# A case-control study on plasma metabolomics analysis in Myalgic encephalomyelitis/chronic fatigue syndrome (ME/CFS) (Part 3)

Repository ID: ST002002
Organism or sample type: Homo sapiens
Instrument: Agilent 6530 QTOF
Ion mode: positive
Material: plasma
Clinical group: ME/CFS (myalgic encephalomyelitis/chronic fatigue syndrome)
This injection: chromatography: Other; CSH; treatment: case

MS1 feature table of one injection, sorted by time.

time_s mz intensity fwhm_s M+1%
131 464.324 3.0e3 4 -
131 463.329 2.4e3 3 -
131 391.283 3.2e3 21 -
131 237.169 3.1e3 6 -
132 146.981 2.6e3 15 -
132 520.885 3.3e3 32 -
132 136.070 3.1e3 5 -
133 139.122 4.7e3 11 -
133 168.114 2.8e3 7 -
133 521.893 2.2e3 13 -
134 276.196 3.4e3 14 -
135 197.176 3.2e3 11 -
135 546.352 8.3e3 4 32
135 709.193 4.3e3 3 -
135 707.194 4.0e3 3 -
135 533.910 2.9e3 5 -
135 990.207 2.8e3 3 69
135 510.370 2.3e3 5 -
136 630.329 5.7e3 4 -
136 214.195 3.0e3 3 -
136 651.236 2.9e3 5 -
136 1026.185 2.6e3 2 68
136 269.251 2.5e3 3 -
136 440.220 2.4e3 14 -
136 258.099 5.2e3 3 -
136 924.014 3.5e3 64 -
136 205.188 3.4e3 12 -
136 330.336 2.7e3 7 -
137 649.236 2.9e3 4 -
137 272.262 3.2e3 4 -
138 125.096 6.6e3 5 -
138 559.948 4.7e3 39 -
138 482.326 2.5e3 4 -
139 783.498 2.6e3 9 -
139 219.204 2.5e3 5 -
139 178.121 6.3e3 42 -
139 464.327 4.2e3 3 -
139 168.110 2.4e3 4 -
140 239.148 3.6e3 6 -
140 267.253 2.4e3 7 -
140 502.821 3.4e3 15 -
140 482.402 3.3e3 5 -
140 748.037 3.1e3 30 -
140 402.338 2.6e3 3 -
141 386.270 5.5e3 3 -
141 206.089 2.4e3 8 -
141 387.280 5.1e3 4 -
141 438.378 3.8e3 5 -
142 300.150 8.2e3 7 -
142 258.099 4.7e3 6 -
142 214.192 4.2e3 6 -
142 138.126 4.2e3 17 -
142 222.111 2.6e3 7 -
142 299.257 2.5e3 6 -
142 539.906 2.2e3 3 -
143 650.439 6.7e3 5 45
143 323.196 5.7e3 39 -
143 178.119 4.5e3 5 -
143 255.231 4.0e3 15 -
143 394.351 2.9e3 2 -
143 256.258 2.4e3 4 -
143 152.049 3.2e3 6 -
143 130.103 2.9e3 3 -
143 352.249 2.6e3 3 -
143 217.107 2.5e3 6 -
143 136.073 2.4e3 6 -
143 391.279 2.4e3 4 -
143 550.386 2.2e3 7 -
144 267.250 2.8e3 7 -
145 358.364 3.9e3 4 -
145 390.288 2.4e3 13 -
145 502.828 2.2e3 4 -
145 358.368 5.1e3 5 -
145 214.090 3.6e3 27 -
146 139.123 4.9e3 7 -
147 250.987 6.0e3 18 -
147 308.205 2.8e3 14 -
147 270.022 2.6e3 15 -
148 428.372 6.7e3 5 20
148 255.229 5.0e3 10 -
148 218.124 2.7e3 15 -
148 130.102 2.7e3 6 -
148 162.112 2.4e3 6 -
148 533.906 2.6e3 14 -
149 300.287 5.9e3 28 -
149 151.096 4.3e3 63 -
149 228.208 3.6e3 12 -
149 348.306 3.5e3 10 -
149 146.981 2.4e3 24 -
149 350.303 9.6e3 16 -
149 139.121 4.9e3 3 -
149 228.102 3.9e3 6 -
149 426.199 3.0e3 6 -
150 520.885 3.8e3 21 -
150 272.260 3.6e3 18 -
150 508.863 2.5e3 15 -
150 385.377 4.9e3 3 -
150 205.187 3.0e3 24 -
150 521.893 2.3e3 4 -
151 283.262 4.0e3 67 -
151 426.204 2.4e3 3 -
152 146.154 3.9e3 5 -
152 440.217 2.6e3 23 -
153 240.227 4.2e3 26 -
153 152.058 2.7e3 4 -
153 416.443 3.2e3 2 -
153 279.300 3.0e3 3 -
153 346.277 2.9e3 3 -
154 239.150 3.9e3 11 -
154 214.095 2.5e3 4 -
154 222.114 2.3e3 10 -
154 352.245 3.0e3 4 -
154 283.268 2.7e3 4 -
154 174.127 2.6e3 4 -
154 242.222 2.4e3 11 -
155 347.251 3.8e3 4 -
155 282.277 5.9e3 5 -
155 380.283 5.4e3 4 -
155 138.126 4.5e3 5 -
155 312.360 3.1e3 4 -
155 246.241 2.8e3 26 -
156 237.172 2.7e3 8 -
157 354.334 4.1e3 4 -
157 165.111 3.7e3 9 -
157 139.121 4.2e3 6 -
158 146.152 3.5e3 10 -
158 270.020 2.7e3 4 -
158 674.464 4.6e3 3 53
158 510.393 3.2e3 6 -
159 214.089 3.1e3 6 -
159 136.072 2.7e3 4 -
159 351.307 2.7e3 5 -
159 300.148 8.5e3 13 -
159 178.121 6.1e3 18 -
159 240.225 4.5e3 17 -
159 197.177 3.0e3 5 -
159 383.318 2.8e3 5 -
159 510.383 2.4e3 8 -
160 283.263 3.6e3 11 -
160 440.215 2.8e3 12 -
160 138.121 4.3e3 4 -
161 348.308 6.3e3 6 24
161 380.277 5.7e3 15 -
161 228.208 3.5e3 3 -
162 430.387 6.8e3 4 -
162 162.118 3.3e3 7 -
162 302.145 2.7e3 11 -
162 246.245 2.5e3 2 -
162 168.113 2.3e3 4 -
162 300.145 9.3e3 6 -
162 250.988 6.8e3 22 -
162 197.173 3.4e3 4 -
163 133.141 4.8e3 10 -
164 228.106 4.2e3 41 -
164 228.204 3.8e3 3 -
164 357.301 3.1e3 3 -
164 300.149 6.5e3 2 -
164 338.092 3.7e3 27 -
164 524.880 3.4e3 15 -
164 222.117 2.3e3 5 -
165 197.175 3.7e3 3 -
165 498.414 2.6e3 5 -
165 276.197 3.2e3 33 -
165 415.319 2.8e3 5 -
166 200.077 4.2e3 5 -
166 270.023 2.5e3 4 -
166 783.493 2.3e3 17 -
166 157.111 2.3e3 3 -
166 272.266 2.8e3 5 -
167 502.819 2.6e3 4 -
167 402.352 2.2e3 7 -
167 159.030 2.2e3 4 -
167 520.369 6.1e3 3 -
168 350.303 9.3e3 14 -
168 521.370 3.6e3 3 -
168 125.986 2.8e3 10 -
168 348.306 4.0e3 20 -
168 151.093 3.6e3 4 -
169 206.091 2.4e3 7 -
169 504.820 2.2e3 3 -
169 298.272 9.6e3 2 30
169 379.272 3.8e3 2 -
169 140.076 2.5e3 6 -
170 300.146 8.4e3 14 -
170 502.823 3.6e3 13 -
170 458.417 3.2e3 3 -
170 239.147 3.0e3 4 -
170 783.507 2.2e3 8 -
171 521.887 2.6e3 5 -
171 138.123 4.5e3 11 -
172 214.088 3.6e3 6 -
172 198.185 5.3e3 3 -
172 197.173 3.8e3 7 -
172 444.380 3.7e3 2 -
172 239.151 3.3e3 2 -
172 219.204 2.9e3 12 -
172 256.820 2.6e3 13 -
172 250.176 2.4e3 2 -
172 592.943 2.2e3 3 -
173 459.413 9.7e3 3 -
173 445.391 8.2e3 3 -
173 454.363 4.6e3 3 36
173 191.140 4.2e3 2 -
173 554.174 2.9e3 2 -
173 368.304 2.6e3 2 -
173 230.246 2.3e3 5 -
173 275.275 5.3e3 18 -
173 536.913 2.4e3 19 -
174 200.075 4.3e3 23 -
174 230.139 5.3e3 13 -
174 377.345 2.2e3 16 -
175 222.113 2.8e3 8 -
175 136.065 2.4e3 3 -
175 440.214 3.5e3 7 -
175 283.261 3.5e3 10 -
176 367.270 7.8e3 8 -
176 387.279 4.7e3 2 -
176 246.241 3.4e3 4 -
176 125.101 8.6e3 13 -
176 418.385 2.5e3 5 -
177 432.398 4.8e3 3 -
177 446.418 3.9e3 3 -
177 214.088 3.5e3 14 -
177 267.254 4.5e3 30 -
177 138.127 4.0e3 5 -
178 359.314 8.4e3 20 -
178 588.445 5.3e3 3 52
178 323.196 4.1e3 13 -
178 523.319 3.7e3 3 -
178 146.154 3.3e3 12 -
179 350.301 7.1e3 4 -
179 139.122 7.0e3 27 -
179 331.283 5.4e3 4 -
179 242.118 3.9e3 6 -
179 351.311 3.1e3 3 -
179 173.075 2.3e3 4 -
180 459.414 7.2e3 3 -
180 454.364 3.6e3 3 -
180 445.389 8.6e3 3 -
180 208.166 5.1e3 3 -
180 272.250 4.7e3 3 -
180 536.908 3.1e3 12 -
181 908.198 4.4e3 2 -
181 444.376 7.4e3 4 -
181 530.902 2.9e3 5 -
182 381.291 4.5e3 6 -
182 733.519 2.5e3 2 -
182 308.210 2.3e3 4 -
182 380.279 9.6e3 7 -
182 369.348 9.3e3 3 38
182 253.246 8.2e3 2 -
182 719.558 7.6e3 2 -
182 350.259 7.4e3 2 -
182 390.345 5.8e3 2 -
182 508.865 5.1e3 18 -
182 524.881 4.9e3 22 -
182 518.885 4.3e3 20 -
182 592.946 4.1e3 21 -
182 162.118 3.9e3 9 -
182 411.342 2.6e3 5 -
182 140.075 2.3e3 2 -
182 254.244 2.3e3 7 -
183 418.386 8.0e3 5 -
183 678.469 5.1e3 4 58
183 205.190 3.9e3 16 -
183 689.490 3.5e3 3 -
183 237.170 2.5e3 5 -
183 533.278 2.2e3 2 -
184 228.206 5.8e3 5 -
184 667.477 3.4e3 2 -
184 242.223 2.8e3 9 -
184 573.931 2.5e3 3 -
184 197.177 4.3e3 6 -
184 440.213 3.0e3 4 -
185 453.227 4.6e3 5 -
185 474.418 2.8e3 5 -
185 623.453 4.4e3 3 -
186 359.313 9.2e3 4 -
186 601.438 5.7e3 4 67
186 331.282 3.5e3 3 -
186 125.987 2.5e3 7 -
186 196.863 2.5e3 2 -
186 186.993 2.3e3 17 -
186 612.408 2.3e3 3 -
186 376.340 9.6e3 5 -
186 559.948 7.5e3 83 -
186 579.424 6.5e3 4 -
186 255.234 5.3e3 33 -
186 250.987 3.8e3 4 -
186 579.937 2.9e3 5 -
186 504.819 2.5e3 2 -
187 535.911 9.0e3 45 -
187 435.322 7.1e3 4 -
187 557.416 4.4e3 2 -
187 559.393 4.2e3 2 -
187 560.403 4.0e3 3 -
187 214.093 3.6e3 11 -
187 152.051 2.5e3 5 -
187 535.398 5.5e3 4 -
188 513.387 4.5e3 1 72
188 350.258 8.2e3 3 -
188 533.903 6.4e3 17 49
188 230.140 6.2e3 18 -
188 228.105 5.2e3 15 -
188 544.922 4.6e3 25 -
188 803.606 3.9e3 4 -
188 1008.737 2.7e3 3 -
188 230.246 2.6e3 4 -
188 567.947 2.4e3 6 -
189 371.314 8.8e3 4 -
189 491.373 3.7e3 4 -
189 597.166 3.6e3 3 -
189 964.712 3.5e3 3 60
189 272.257 3.4e3 3 -
189 428.375 2.5e3 3 -
189 631.932 6.3e3 3 -
189 614.906 5.2e3 3 -
189 165.112 5.2e3 47 -
189 920.685 3.9e3 3 -
189 351.252 3.8e3 5 -
189 151.097 3.7e3 8 -
189 150.027 3.2e3 4 -
189 733.115 3.1e3 2 -
189 587.943 2.7e3 9 55
189 353.985 2.6e3 3 -
189 379.238 2.4e3 2 -
189 935.507 2.2e3 2 -
190 819.596 9.4e3 3 69
190 300.146 9.3e3 12 -
190 270.021 5.9e3 4 -
190 875.172 4.5e3 3 -
190 140.072 4.5e3 2 -
190 411.338 3.9e3 9 -
190 246.240 3.3e3 7 -
190 281.167 3.2e3 5 -
190 539.906 3.0e3 9 49
190 393.293 7.5e3 4 -
190 876.655 4.1e3 2 -
191 832.633 5.1e3 3 40
191 945.214 2.8e3 4 -
191 519.376 2.7e3 3 -
191 436.341 2.2e3 4 -
191 931.203 2.4e3 4 -
192 352.246 4.0e3 5 -
192 536.913 3.2e3 18 -
192 218.124 2.7e3 4 -
192 340.391 5.8e3 7 -
192 258.103 3.5e3 2 -
192 450.348 3.2e3 8 -
192 748.033 2.9e3 11 -
193 548.925 6.6e3 55 -
193 146.154 4.8e3 27 -
193 426.203 2.6e3 2 -
193 745.586 2.4e3 2 -
193 166.101 4.3e3 8 -
193 200.075 4.2e3 37 -
194 367.266 9.2e3 12 -
194 700.554 5.4e3 2 -
194 414.269 4.8e3 3 -
194 255.233 4.8e3 4 -
194 465.380 4.0e3 7 -
194 283.262 3.8e3 7 -
194 656.528 3.8e3 2 -
194 545.929 3.7e3 57 -
194 362.334 3.1e3 2 -
194 345.300 2.9e3 4 -
194 348.307 2.6e3 3 -
194 573.927 2.3e3 8 -
195 125.101 8.0e3 5 -
195 371.316 6.7e3 4 -
195 178.121 5.7e3 22 -
195 250.987 4.8e3 18 -
195 560.949 3.9e3 48 -
195 205.188 3.2e3 21 -
195 592.957 3.1e3 5 -
195 593.952 2.3e3 4 -
195 504.825 2.2e3 2 -
195 533.349 6.4e3 2 -
195 612.503 3.1e3 2 -
195 270.019 2.6e3 4 -
195 562.406 2.5e3 2 -
196 331.277 3.7e3 5 -
196 214.091 2.4e3 3 -
196 302.145 4.8e3 12 -
196 453.228 4.8e3 27 -
196 508.865 4.3e3 45 -
196 206.090 3.5e3 10 -
196 377.341 3.0e3 11 -
196 681.492 2.5e3 5 59
196 659.978 2.4e3 7 -
197 341.304 2.6e3 9 -
197 228.207 6.8e3 11 -
197 568.378 4.4e3 3 -
197 460.430 3.7e3 9 -
197 614.424 2.2e3 7 -
198 458.390 4.1e3 2 -
198 228.106 3.2e3 4 -
198 628.195 5.6e3 2 58
199 551.927 6.8e3 69 -
199 336.324 4.7e3 3 -
